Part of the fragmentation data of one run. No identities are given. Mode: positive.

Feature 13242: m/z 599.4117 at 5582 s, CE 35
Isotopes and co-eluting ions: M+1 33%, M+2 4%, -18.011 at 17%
221.2258 = 19, 355.3698 = 9, 417.2538 = 7, 425.4186 = 7, 441.4479 = 7, 507.4291 = 61, 541.5588 = 8, 543.5731 = 6, 545.6408 = 6, 581.4645 = 100

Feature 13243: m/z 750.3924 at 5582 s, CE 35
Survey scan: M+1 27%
570.4680 = 25, 588.3300 = 100

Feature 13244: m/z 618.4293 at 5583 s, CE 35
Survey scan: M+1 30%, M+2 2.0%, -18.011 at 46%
255.2089 = 22, 286.9882 = 24, 527.8624 = 18, 567.4742 = 20, 572.1589 = 47, 582.5299 = 83, 586.3522 = 22, 599.7493 = 18, 600.5082 = 100, 601.3467 = 37

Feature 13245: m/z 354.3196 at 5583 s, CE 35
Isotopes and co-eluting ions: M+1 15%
313.2197 = 100, 331.1483 = 46, 336.3405 = 17

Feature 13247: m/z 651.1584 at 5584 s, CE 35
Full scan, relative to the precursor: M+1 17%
271.1624 = 100, 433.1317 = 4, 519.2153 = 61, 565.2280 = 6

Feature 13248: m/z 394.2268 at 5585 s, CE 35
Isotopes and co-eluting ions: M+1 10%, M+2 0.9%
278.1100 = 32, 296.1083 = 100

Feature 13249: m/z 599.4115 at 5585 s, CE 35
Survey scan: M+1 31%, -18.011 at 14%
221.1736 = 32, 247.1729 = 8, 299.2089 = 10, 391.4136 = 15, 415.2849 = 10, 507.4514 = 66, 539.6075 = 8, 563.3354 = 14, 571.5378 = 7, 581.4445 = 100

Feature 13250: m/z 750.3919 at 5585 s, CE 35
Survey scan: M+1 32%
570.4669 = 16, 588.3533 = 100

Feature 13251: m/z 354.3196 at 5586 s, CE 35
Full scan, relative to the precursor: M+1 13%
295.2473 = 6, 313.2195 = 100, 326.3275 = 16, 331.1481 = 37, 336.3178 = 14

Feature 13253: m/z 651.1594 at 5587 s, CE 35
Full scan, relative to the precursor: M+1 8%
271.0695 = 100, 519.1655 = 65, 565.0934 = 7

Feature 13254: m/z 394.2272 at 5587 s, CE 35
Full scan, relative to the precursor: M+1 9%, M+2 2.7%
278.1017 = 31, 296.1517 = 100

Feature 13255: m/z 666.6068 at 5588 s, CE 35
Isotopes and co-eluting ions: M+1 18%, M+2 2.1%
345.2971 = 11, 445.2565 = 11, 455.4349 = 11, 495.4686 = 17, 535.1616 = 27, 557.8809 = 9, 615.1052 = 10, 623.5880 = 16, 649.4927 = 100, 650.4340 = 18

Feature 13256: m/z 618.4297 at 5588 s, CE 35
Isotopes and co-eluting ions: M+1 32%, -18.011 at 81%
378.1350 = 17, 399.3556 = 24, 414.2842 = 21, 526.6246 = 17, 549.1599 = 16, 572.4349 = 32, 582.3807 = 35, 599.6362 = 33, 600.4587 = 100, 601.5443 = 86

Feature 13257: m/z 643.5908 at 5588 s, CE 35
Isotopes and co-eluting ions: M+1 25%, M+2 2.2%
552.1119 = 95, 558.5938 = 34, 560.3542 = 42, 582.4088 = 30, 598.0963 = 100, 608.5837 = 55, 621.5773 = 29, 626.6177 = 98, 627.3765 = 80, 635.8703 = 28

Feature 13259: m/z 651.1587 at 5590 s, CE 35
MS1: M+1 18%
271.0809 = 100, 433.0954 = 5, 475.1547 = 4, 519.1811 = 58, 565.2923 = 5

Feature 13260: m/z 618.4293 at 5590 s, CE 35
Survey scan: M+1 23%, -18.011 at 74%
263.1039 = 22, 308.3458 = 26, 462.4261 = 22, 476.4905 = 22, 525.2119 = 34, 572.0386 = 33, 582.4380 = 69, 600.0120 = 94, 600.6721 = 100, 601.4431 = 23

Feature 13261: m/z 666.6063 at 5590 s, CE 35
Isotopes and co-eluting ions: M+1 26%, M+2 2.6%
441.3580 = 17, 477.3707 = 7, 494.8245 = 22, 577.3417 = 12, 595.4943 = 12, 607.6414 = 11, 620.7154 = 14, 624.3606 = 12, 644.5773 = 8, 649.5786 = 100

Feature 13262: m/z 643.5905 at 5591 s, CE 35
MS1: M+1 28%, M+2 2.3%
334.9579 = 13, 355.8289 = 13, 372.0270 = 13, 514.9090 = 17, 572.4780 = 15, 591.4036 = 20, 621.3472 = 21, 626.3030 = 100, 627.0521 = 18, 635.8790 = 24

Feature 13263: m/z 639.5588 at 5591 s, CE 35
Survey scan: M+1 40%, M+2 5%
369.3245 = 11, 371.3340 = 34, 387.3030 = 34, 389.4091 = 69, 406.9626 = 36, 425.4082 = 10, 579.3022 = 16, 611.6257 = 41, 621.3613 = 100, 622.1835 = 14

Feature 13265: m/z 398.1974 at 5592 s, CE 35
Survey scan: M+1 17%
135.0462 = 29, 189.1186 = 20, 206.2482 = 19, 247.0263 = 39, 272.3061 = 28, 337.7322 = 19, 352.0876 = 17, 379.4631 = 46, 380.3894 = 100, 381.4525 = 31

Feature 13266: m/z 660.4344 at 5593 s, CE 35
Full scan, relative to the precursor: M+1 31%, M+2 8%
229.1081 = 20, 463.4744 = 87, 490.3997 = 12, 519.4166 = 29, 589.2833 = 11, 607.4318 = 100, 619.5074 = 17, 625.1188 = 35, 636.6750 = 11, 642.5750 = 15

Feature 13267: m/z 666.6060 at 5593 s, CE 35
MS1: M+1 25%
412.4012 = 11, 493.5001 = 15, 495.4180 = 29, 523.4949 = 9, 595.2657 = 11, 611.7961 = 9, 618.5617 = 17, 649.5555 = 100, 650.5118 = 21, 652.3570 = 12

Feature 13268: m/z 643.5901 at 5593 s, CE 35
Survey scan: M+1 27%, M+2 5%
289.2097 = 13, 316.1356 = 15, 503.4670 = 44, 552.1586 = 38, 571.2453 = 14, 583.9199 = 17, 595.5477 = 13, 598.1577 = 21, 626.3491 = 100, 627.1721 = 46

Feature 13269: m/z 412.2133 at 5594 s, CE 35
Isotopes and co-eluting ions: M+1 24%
135.0819 = 100, 247.0965 = 28, 338.2891 = 6, 381.1659 = 28, 393.4294 = 16, 394.3219 = 19

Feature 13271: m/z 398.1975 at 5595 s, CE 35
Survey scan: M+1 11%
135.0674 = 19, 229.8755 = 9, 247.0100 = 30, 324.8067 = 9, 338.3279 = 9, 351.2575 = 10, 367.1180 = 15, 369.4320 = 9, 380.4415 = 100, 381.3744 = 11

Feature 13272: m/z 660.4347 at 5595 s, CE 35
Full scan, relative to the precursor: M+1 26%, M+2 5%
229.2376 = 21, 411.4442 = 9, 463.3513 = 100, 519.6002 = 10, 578.4887 = 9, 607.4635 = 60, 625.3524 = 22, 628.4769 = 13, 641.8322 = 29, 642.6093 = 31

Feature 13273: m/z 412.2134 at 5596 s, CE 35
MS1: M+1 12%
135.0716 = 100, 246.9970 = 44, 370.3641 = 5, 381.2041 = 27, 393.4642 = 22, 394.4526 = 26

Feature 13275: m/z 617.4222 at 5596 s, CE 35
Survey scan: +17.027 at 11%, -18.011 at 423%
431.3224 = 9, 525.3206 = 7, 541.4507 = 7, 571.3916 = 5, 572.8661 = 6, 581.6471 = 8, 588.6103 = 5, 598.2061 = 6, 599.4885 = 100, 600.5555 = 6

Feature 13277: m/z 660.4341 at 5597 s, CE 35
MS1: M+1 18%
229.2235 = 5, 309.2237 = 7, 463.4244 = 100, 481.4752 = 6, 553.9351 = 6, 601.4880 = 4, 607.4824 = 59, 625.2108 = 5, 641.5438 = 21, 642.4199 = 16

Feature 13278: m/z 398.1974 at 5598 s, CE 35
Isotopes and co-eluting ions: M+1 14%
133.0328 = 19, 159.0416 = 11, 254.1415 = 14, 281.0679 = 19, 298.1933 = 33, 339.9431 = 14, 367.2230 = 15, 379.4285 = 73, 380.4110 = 100, 398.2030 = 12

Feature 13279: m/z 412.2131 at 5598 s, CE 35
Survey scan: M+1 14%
135.0641 = 100, 247.1046 = 28, 295.3485 = 6, 352.3451 = 5, 370.2857 = 5, 375.2007 = 5, 381.3082 = 32, 384.3435 = 5, 394.3817 = 22

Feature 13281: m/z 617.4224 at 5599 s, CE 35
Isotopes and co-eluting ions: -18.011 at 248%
223.2084 = 7, 225.1942 = 6, 233.2357 = 7, 266.1849 = 6, 331.2728 = 6, 443.2547 = 7, 523.5325 = 6, 571.2877 = 7, 581.4827 = 6, 599.4313 = 100

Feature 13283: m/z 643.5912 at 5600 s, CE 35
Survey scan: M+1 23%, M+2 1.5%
209.8907 = 13, 223.0182 = 10, 325.3388 = 17, 551.3748 = 10, 583.5125 = 30, 585.7048 = 13, 586.8250 = 11, 590.0700 = 14, 611.6160 = 13, 625.2496 = 100

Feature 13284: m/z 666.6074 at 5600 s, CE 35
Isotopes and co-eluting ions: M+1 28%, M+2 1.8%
413.1699 = 28, 414.2706 = 14, 493.4373 = 26, 494.3843 = 100, 495.3685 = 9, 576.2322 = 7, 620.3905 = 11, 630.9805 = 7, 633.4909 = 8, 648.6843 = 29

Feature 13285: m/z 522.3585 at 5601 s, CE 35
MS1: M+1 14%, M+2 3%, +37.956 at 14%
183.9779 = 39, 504.4257 = 100

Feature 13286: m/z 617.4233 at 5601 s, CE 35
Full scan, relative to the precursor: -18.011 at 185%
221.1764 = 5, 377.4570 = 8, 459.3422 = 5, 525.6696 = 8, 561.4586 = 6, 571.2125 = 7, 581.5870 = 13, 599.4160 = 100, 600.3016 = 4

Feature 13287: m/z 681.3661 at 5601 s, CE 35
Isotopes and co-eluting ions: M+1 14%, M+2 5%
286.1766 = 7, 301.2207 = 100, 433.3795 = 6, 463.2698 = 8, 549.1852 = 71, 595.2160 = 12, 620.8111 = 6, 645.5984 = 7, 662.4844 = 18, 663.6294 = 23

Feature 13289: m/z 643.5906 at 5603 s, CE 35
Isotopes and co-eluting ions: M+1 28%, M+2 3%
301.6839 = 21, 335.3068 = 44, 435.4054 = 22, 478.1563 = 17, 607.4350 = 82, 614.7864 = 23, 619.9416 = 19, 621.2847 = 23, 625.3918 = 100, 626.7490 = 30

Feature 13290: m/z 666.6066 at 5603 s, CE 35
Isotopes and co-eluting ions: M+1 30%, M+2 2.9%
317.0873 = 5, 413.2373 = 12, 414.3001 = 22, 493.5338 = 50, 494.4182 = 100, 622.5056 = 13, 630.7980 = 16, 631.5193 = 6, 648.3734 = 39

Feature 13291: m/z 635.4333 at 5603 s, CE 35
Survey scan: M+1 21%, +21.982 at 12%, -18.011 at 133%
290.7347 = 17, 293.3468 = 19, 333.1496 = 14, 376.9829 = 24, 416.0799 = 16, 473.4240 = 18, 524.4724 = 19, 599.5521 = 26, 616.8245 = 14, 617.5146 = 100

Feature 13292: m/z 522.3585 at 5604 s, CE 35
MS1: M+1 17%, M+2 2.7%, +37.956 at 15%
184.0646 = 37, 491.2421 = 5, 504.4408 = 100

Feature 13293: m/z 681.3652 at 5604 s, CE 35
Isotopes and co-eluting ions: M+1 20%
285.9299 = 10, 301.2257 = 100, 463.3144 = 4, 477.0882 = 4, 505.2241 = 5, 549.0914 = 59, 595.0815 = 5, 662.7640 = 16, 663.6513 = 22

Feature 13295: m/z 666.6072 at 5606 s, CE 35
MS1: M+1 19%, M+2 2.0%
379.9909 = 9, 413.3668 = 11, 414.3520 = 42, 493.4021 = 38, 494.4017 = 100, 495.2766 = 17, 545.5406 = 9, 599.5933 = 7, 631.1808 = 10, 648.6560 = 72

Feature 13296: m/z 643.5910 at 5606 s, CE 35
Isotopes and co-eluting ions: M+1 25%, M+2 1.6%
317.3564 = 7, 371.8581 = 9, 378.8972 = 13, 392.2725 = 7, 471.4915 = 8, 513.2452 = 7, 541.2859 = 7, 597.1543 = 6, 607.4135 = 15, 625.5333 = 100

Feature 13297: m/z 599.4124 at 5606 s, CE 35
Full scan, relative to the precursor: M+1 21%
221.2154 = 50, 325.3969 = 10, 377.3755 = 15, 391.4031 = 24, 417.4482 = 7, 431.3954 = 14, 507.3914 = 77, 563.4269 = 25, 580.8693 = 21, 581.4803 = 100

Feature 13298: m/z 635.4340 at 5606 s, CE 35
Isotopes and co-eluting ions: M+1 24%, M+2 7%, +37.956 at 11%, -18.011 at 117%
203.1464 = 8, 309.3137 = 10, 469.1610 = 9, 581.6591 = 14, 589.3548 = 24, 599.2404 = 10, 603.3038 = 11, 609.6942 = 9, 617.4393 = 100, 618.3270 = 12

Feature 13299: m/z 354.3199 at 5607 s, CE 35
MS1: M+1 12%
295.1925 = 5, 313.2273 = 100, 331.1786 = 42, 336.3081 = 15, 337.3193 = 5

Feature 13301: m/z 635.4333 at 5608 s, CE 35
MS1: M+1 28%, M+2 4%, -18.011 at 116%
308.9836 = 19, 369.2873 = 21, 423.1465 = 17, 521.3602 = 24, 551.6647 = 20, 563.5893 = 33, 596.2938 = 18, 599.6152 = 29, 616.6452 = 47, 617.5472 = 100

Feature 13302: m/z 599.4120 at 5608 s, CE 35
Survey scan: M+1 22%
221.1111 = 36, 233.1344 = 9, 377.3456 = 9, 391.4785 = 9, 413.4712 = 9, 419.4892 = 8, 431.3448 = 16, 507.4811 = 81, 563.4553 = 14, 581.3852 = 100

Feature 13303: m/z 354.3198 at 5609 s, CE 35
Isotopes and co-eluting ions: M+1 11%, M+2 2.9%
295.2421 = 6, 313.2621 = 100, 331.1645 = 52, 336.3672 = 15, 337.4071 = 4

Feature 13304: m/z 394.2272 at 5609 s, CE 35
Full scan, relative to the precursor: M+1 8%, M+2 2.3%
278.2534 = 22, 296.1077 = 100, 348.1934 = 6, 376.3404 = 4

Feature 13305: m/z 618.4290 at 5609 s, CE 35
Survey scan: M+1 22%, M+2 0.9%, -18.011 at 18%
235.2636 = 13, 247.1469 = 16, 413.9742 = 13, 415.3976 = 43, 473.5277 = 16, 498.4126 = 17, 573.1406 = 19, 583.4616 = 84, 600.8651 = 100, 601.5983 = 83

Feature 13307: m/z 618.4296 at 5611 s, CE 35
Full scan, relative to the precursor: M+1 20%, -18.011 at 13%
221.1038 = 16, 246.2049 = 13, 255.3003 = 11, 383.2036 = 13, 414.4525 = 15, 490.4766 = 33, 582.5496 = 77, 599.5738 = 34, 600.4768 = 100, 601.4405 = 14

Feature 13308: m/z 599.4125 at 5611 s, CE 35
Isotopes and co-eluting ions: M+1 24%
221.1543 = 48, 365.3557 = 9, 373.2921 = 11, 391.4622 = 15, 419.3844 = 11, 431.3194 = 12, 507.4511 = 65, 563.5379 = 19, 580.8128 = 11, 581.4643 = 100

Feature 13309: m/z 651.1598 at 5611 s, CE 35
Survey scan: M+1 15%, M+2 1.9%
271.0639 = 100, 519.2210 = 57, 565.1713 = 5, 632.5480 = 4

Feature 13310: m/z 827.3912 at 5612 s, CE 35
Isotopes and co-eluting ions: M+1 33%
271.1332 = 100, 664.3540 = 5, 677.4689 = 6, 694.7617 = 7, 695.3851 = 57

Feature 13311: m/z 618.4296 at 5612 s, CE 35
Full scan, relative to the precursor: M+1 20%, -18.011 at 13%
197.1341 = 13, 222.1898 = 13, 225.0939 = 20, 414.4175 = 14, 491.2879 = 39, 543.4870 = 13, 583.0279 = 17, 583.6413 = 57, 600.2576 = 17, 601.2541 = 100

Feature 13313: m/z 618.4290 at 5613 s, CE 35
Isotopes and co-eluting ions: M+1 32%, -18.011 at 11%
233.1992 = 15, 255.3197 = 16, 414.4634 = 20, 431.2932 = 17, 490.3906 = 28, 564.5381 = 18, 581.9659 = 47, 582.5773 = 73, 599.5202 = 73, 600.4771 = 100

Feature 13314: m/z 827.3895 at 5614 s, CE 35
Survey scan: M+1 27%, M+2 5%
271.1645 = 100, 664.3206 = 7, 695.3569 = 79

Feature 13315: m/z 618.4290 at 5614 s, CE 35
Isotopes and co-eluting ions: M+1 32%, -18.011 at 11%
209.1333 = 22, 221.1803 = 27, 271.2136 = 22, 415.2460 = 27, 565.4127 = 19, 568.6043 = 26, 582.5991 = 50, 583.4755 = 91, 600.6346 = 44, 601.4482 = 100

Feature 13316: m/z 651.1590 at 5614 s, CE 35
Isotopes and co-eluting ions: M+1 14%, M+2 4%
271.1556 = 100, 475.2105 = 6, 519.1769 = 73, 565.1176 = 9, 632.7548 = 5

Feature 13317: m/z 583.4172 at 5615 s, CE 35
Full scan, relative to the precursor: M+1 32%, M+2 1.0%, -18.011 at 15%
221.1706 = 11, 261.2675 = 6, 301.3736 = 7, 409.3264 = 6, 415.3703 = 7, 491.4305 = 21, 509.3340 = 9, 547.4441 = 17, 564.3461 = 14, 565.4314 = 100

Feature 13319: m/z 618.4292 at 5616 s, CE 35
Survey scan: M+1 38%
225.1306 = 23, 233.1871 = 22, 383.3608 = 21, 414.4461 = 27, 490.3806 = 19, 564.4195 = 17, 581.9313 = 21, 582.5912 = 100, 599.4905 = 67, 600.4630 = 91

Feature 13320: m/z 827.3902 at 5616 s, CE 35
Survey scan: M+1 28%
271.1002 = 100, 664.4501 = 4, 677.3199 = 5, 695.3071 = 68

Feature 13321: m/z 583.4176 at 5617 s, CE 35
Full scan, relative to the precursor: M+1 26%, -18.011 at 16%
221.1784 = 7, 247.2137 = 4, 351.2545 = 5, 375.2773 = 6, 491.4158 = 21, 503.6060 = 4, 509.3824 = 5, 527.4106 = 5, 547.6302 = 6, 565.3353 = 100

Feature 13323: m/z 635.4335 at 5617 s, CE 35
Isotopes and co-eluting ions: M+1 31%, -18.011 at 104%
310.2943 = 26, 360.3064 = 27, 383.4713 = 17, 502.3285 = 31, 508.7175 = 21, 524.4201 = 21, 594.7429 = 16, 605.2934 = 29, 617.4816 = 47, 618.5483 = 100

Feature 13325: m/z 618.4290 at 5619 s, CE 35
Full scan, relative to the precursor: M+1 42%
225.2152 = 13, 300.3653 = 32, 322.3616 = 17, 360.3984 = 15, 431.4611 = 11, 551.7726 = 12, 583.5272 = 36, 584.5182 = 59, 601.5455 = 43, 602.5173 = 100

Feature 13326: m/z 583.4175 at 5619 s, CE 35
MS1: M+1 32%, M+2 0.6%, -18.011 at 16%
221.0547 = 12, 283.2565 = 8, 375.3340 = 8, 403.4072 = 6, 415.3693 = 10, 491.4900 = 21, 525.5323 = 6, 547.4540 = 21, 564.7043 = 18, 565.5773 = 100

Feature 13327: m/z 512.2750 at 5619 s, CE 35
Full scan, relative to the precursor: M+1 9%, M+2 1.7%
257.1590 = 20, 277.2116 = 24, 279.2431 = 31, 355.2341 = 29, 466.4242 = 68, 475.1551 = 43, 476.3410 = 47, 493.8963 = 100, 495.5369 = 29, 497.3552 = 24

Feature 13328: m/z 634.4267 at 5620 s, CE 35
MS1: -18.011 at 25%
235.2838 = 10, 287.2922 = 9, 304.1891 = 40, 381.2689 = 100, 418.3224 = 9, 588.4233 = 17, 598.4211 = 12, 615.5178 = 28, 616.5574 = 100, 617.4620 = 13

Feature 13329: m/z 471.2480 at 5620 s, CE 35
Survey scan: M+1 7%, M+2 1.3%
149.0950 = 11, 194.8826 = 13, 217.9392 = 60, 233.8014 = 17, 430.1911 = 100, 443.2792 = 13, 447.8647 = 13, 452.9360 = 36, 453.6561 = 18, 462.3729 = 12

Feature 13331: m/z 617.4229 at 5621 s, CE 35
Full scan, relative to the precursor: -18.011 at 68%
209.2111 = 7, 389.3489 = 8, 391.4131 = 8, 431.3357 = 20, 525.4647 = 9, 541.3378 = 8, 559.4457 = 13, 581.4706 = 25, 598.8913 = 34, 599.4984 = 100

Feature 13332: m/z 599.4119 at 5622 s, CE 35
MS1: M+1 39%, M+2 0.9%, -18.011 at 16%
221.1897 = 18, 233.2406 = 9, 366.3503 = 11, 367.3931 = 9, 411.2535 = 32, 415.4445 = 9, 558.4633 = 11, 565.5114 = 25, 582.6711 = 50, 583.5115 = 100

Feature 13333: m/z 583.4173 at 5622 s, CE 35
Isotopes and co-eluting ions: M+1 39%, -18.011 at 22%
221.1409 = 10, 233.2133 = 8, 415.3620 = 8, 491.5237 = 20, 492.5280 = 7, 525.6526 = 7, 547.5419 = 15, 548.6043 = 7, 565.4971 = 100, 566.4785 = 38

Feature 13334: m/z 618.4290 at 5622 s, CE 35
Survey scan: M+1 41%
207.9357 = 21, 249.1492 = 19, 415.4262 = 13, 491.2552 = 14, 492.5915 = 15, 551.3278 = 13, 583.6990 = 31, 584.5132 = 100, 601.2413 = 14, 602.3426 = 49

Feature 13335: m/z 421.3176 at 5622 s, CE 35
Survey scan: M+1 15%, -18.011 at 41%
162.9360 = 11, 245.0083 = 17, 280.9942 = 11, 287.0846 = 9, 337.3115 = 19, 363.3113 = 30, 365.1460 = 13, 391.2617 = 32, 393.2956 = 13, 403.1805 = 100

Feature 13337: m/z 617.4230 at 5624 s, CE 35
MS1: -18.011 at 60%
221.1327 = 6, 225.1820 = 5, 275.2592 = 5, 391.4058 = 4, 431.3914 = 17, 559.5611 = 5, 581.5340 = 10, 598.6180 = 16, 599.4557 = 100, 600.3041 = 4

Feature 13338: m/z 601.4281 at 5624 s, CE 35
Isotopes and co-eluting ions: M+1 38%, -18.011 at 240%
221.1995 = 10, 225.1767 = 7, 361.2588 = 12, 411.4081 = 24, 508.3292 = 11, 509.4686 = 18, 558.4582 = 12, 565.4202 = 17, 582.6506 = 36, 583.5567 = 100

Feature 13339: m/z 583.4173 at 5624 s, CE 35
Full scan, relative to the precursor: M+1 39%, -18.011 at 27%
221.1990 = 9, 247.2458 = 6, 361.3278 = 7, 415.4430 = 6, 491.4424 = 19, 492.4689 = 6, 509.4449 = 7, 547.4929 = 12, 565.4686 = 100, 566.5126 = 37

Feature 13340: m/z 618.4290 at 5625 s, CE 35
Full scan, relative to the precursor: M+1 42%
270.3082 = 15, 272.1956 = 13, 366.3638 = 13, 384.3682 = 22, 415.4335 = 20, 491.3120 = 18, 504.4408 = 13, 583.5619 = 18, 584.5358 = 75, 602.6365 = 100

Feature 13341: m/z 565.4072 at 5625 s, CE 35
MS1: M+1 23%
221.1404 = 21, 271.0846 = 86, 287.1894 = 13, 357.3763 = 18, 397.3898 = 15, 432.9495 = 31, 473.4355 = 45, 507.4492 = 11, 546.4698 = 25, 547.5294 = 100

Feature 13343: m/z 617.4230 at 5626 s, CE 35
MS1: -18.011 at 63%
221.0738 = 5, 225.1590 = 6, 233.2570 = 4, 377.4196 = 6, 431.2938 = 20, 525.4341 = 5, 559.5649 = 9, 581.6083 = 13, 598.7206 = 18, 599.5693 = 100

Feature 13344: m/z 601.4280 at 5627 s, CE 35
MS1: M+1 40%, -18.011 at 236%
349.3234 = 5, 361.3841 = 7, 411.2082 = 16, 415.3464 = 7, 508.5001 = 5, 509.4407 = 7, 558.5125 = 5, 565.5865 = 14, 582.5121 = 26, 583.4532 = 100

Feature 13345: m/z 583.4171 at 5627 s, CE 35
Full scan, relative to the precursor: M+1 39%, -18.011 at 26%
221.1266 = 14, 233.1232 = 6, 361.1432 = 9, 375.3965 = 7, 491.4852 = 15, 492.4714 = 6, 509.3895 = 6, 547.4924 = 11, 565.4833 = 100, 566.5511 = 32

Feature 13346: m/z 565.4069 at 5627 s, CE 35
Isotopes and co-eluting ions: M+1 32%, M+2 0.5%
221.1211 = 16, 237.1983 = 13, 271.0800 = 79, 357.3647 = 23, 433.1808 = 40, 465.4041 = 15, 473.4075 = 35, 509.3156 = 16, 546.4283 = 29, 547.5394 = 100

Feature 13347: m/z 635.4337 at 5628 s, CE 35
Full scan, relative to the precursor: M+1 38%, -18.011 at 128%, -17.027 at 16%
381.0866 = 44, 383.2498 = 100, 385.3928 = 23, 479.9154 = 30, 580.2982 = 34, 587.5292 = 35, 590.7609 = 27, 600.6949 = 22, 618.0792 = 28, 618.8830 = 39

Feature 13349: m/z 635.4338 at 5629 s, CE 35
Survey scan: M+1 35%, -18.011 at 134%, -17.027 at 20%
265.1137 = 8, 304.1851 = 20, 305.1393 = 10, 381.2053 = 76, 382.3065 = 100, 411.2834 = 8, 467.4235 = 7, 599.8885 = 9, 617.3244 = 89, 626.5146 = 7

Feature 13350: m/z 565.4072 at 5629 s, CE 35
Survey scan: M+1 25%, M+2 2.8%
221.0443 = 23, 233.2171 = 14, 271.0941 = 80, 385.2402 = 14, 433.1005 = 39, 473.4513 = 67, 507.4319 = 16, 509.4842 = 17, 546.4814 = 16, 547.5014 = 100

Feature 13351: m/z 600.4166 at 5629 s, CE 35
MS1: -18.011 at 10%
221.1434 = 27, 233.0671 = 12, 234.1704 = 10, 299.2500 = 12, 411.4642 = 13, 432.3621 = 16, 507.5455 = 19, 508.4515 = 25, 581.4926 = 43, 582.5308 = 100

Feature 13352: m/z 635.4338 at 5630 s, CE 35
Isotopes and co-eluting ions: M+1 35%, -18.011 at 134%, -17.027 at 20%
189.9133 = 35, 304.2401 = 36, 351.2106 = 45, 382.2423 = 63, 383.2255 = 97, 590.0638 = 69, 598.7799 = 43, 600.5130 = 36, 617.8051 = 54, 618.5787 = 100

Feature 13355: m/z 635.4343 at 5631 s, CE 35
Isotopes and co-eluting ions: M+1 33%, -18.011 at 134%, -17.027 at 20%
304.0719 = 35, 305.1939 = 19, 381.2224 = 93, 382.1975 = 100, 393.6602 = 6, 541.2640 = 6, 600.5068 = 7, 616.4778 = 16, 617.3931 = 38, 618.2004 = 10

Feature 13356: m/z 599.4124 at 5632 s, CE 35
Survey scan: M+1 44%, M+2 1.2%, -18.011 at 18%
221.2129 = 32, 233.2148 = 14, 377.4595 = 13, 391.3497 = 21, 413.3660 = 15, 431.4293 = 23, 507.4848 = 51, 563.5045 = 13, 581.0106 = 34, 581.6255 = 100

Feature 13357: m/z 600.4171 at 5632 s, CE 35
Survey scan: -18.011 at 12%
221.1594 = 24, 233.2484 = 10, 373.2805 = 10, 431.2042 = 10, 507.4589 = 24, 508.4868 = 30, 541.4576 = 15, 564.6876 = 14, 581.5466 = 43, 582.5303 = 100

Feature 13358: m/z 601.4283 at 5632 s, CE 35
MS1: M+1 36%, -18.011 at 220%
221.1902 = 14, 366.3038 = 10, 412.3206 = 9, 415.4498 = 11, 474.6846 = 11, 484.3582 = 9, 492.3407 = 11, 566.5930 = 21, 583.4949 = 22, 584.5464 = 100

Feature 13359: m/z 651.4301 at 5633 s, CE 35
271.0665 = 100, 433.1434 = 5, 519.1554 = 65, 565.1790 = 5

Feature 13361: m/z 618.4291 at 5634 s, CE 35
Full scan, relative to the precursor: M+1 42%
197.1535 = 24, 383.2874 = 23, 384.2390 = 28, 415.5019 = 25, 490.4819 = 29, 491.4943 = 26, 582.4698 = 79, 583.4318 = 100, 600.5461 = 97, 601.4571 = 85

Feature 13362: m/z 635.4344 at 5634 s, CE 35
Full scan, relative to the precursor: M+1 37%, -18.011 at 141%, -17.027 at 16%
262.2777 = 10, 285.2829 = 10, 304.2644 = 18, 305.2040 = 17, 381.2649 = 100, 382.2720 = 70, 589.2609 = 8, 599.4282 = 10, 616.6844 = 19, 617.4547 = 74

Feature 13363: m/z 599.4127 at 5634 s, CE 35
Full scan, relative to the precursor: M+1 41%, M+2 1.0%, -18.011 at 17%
221.1909 = 30, 233.2016 = 10, 299.1840 = 9, 377.3094 = 8, 391.4097 = 11, 419.3796 = 7, 431.4664 = 16, 507.4538 = 49, 563.5309 = 21, 581.4744 = 100

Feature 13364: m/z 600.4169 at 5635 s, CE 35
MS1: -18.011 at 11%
221.1934 = 19, 378.4451 = 10, 392.4139 = 15, 414.3967 = 11, 431.6810 = 15, 507.8023 = 14, 508.5826 = 19, 564.4503 = 12, 581.3239 = 30, 582.4510 = 100

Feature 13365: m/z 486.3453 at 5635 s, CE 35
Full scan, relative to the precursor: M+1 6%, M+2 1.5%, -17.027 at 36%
269.3296 = 22, 383.3566 = 25, 387.4340 = 100, 405.4772 = 88, 423.3864 = 43, 442.3331 = 38, 467.5119 = 19, 468.3681 = 74, 469.4555 = 23, 477.4078 = 32

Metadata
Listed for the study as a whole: Petroselinum crispum, blank sample
Mass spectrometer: LTQ-FT (Thermo Fisher Scientific)
Run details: tissue: shoot; organism: Petroselinum crispum; cultivar: Paramount; treatment: cultivation shelf grown
Title: LC-MS analysis of parsley
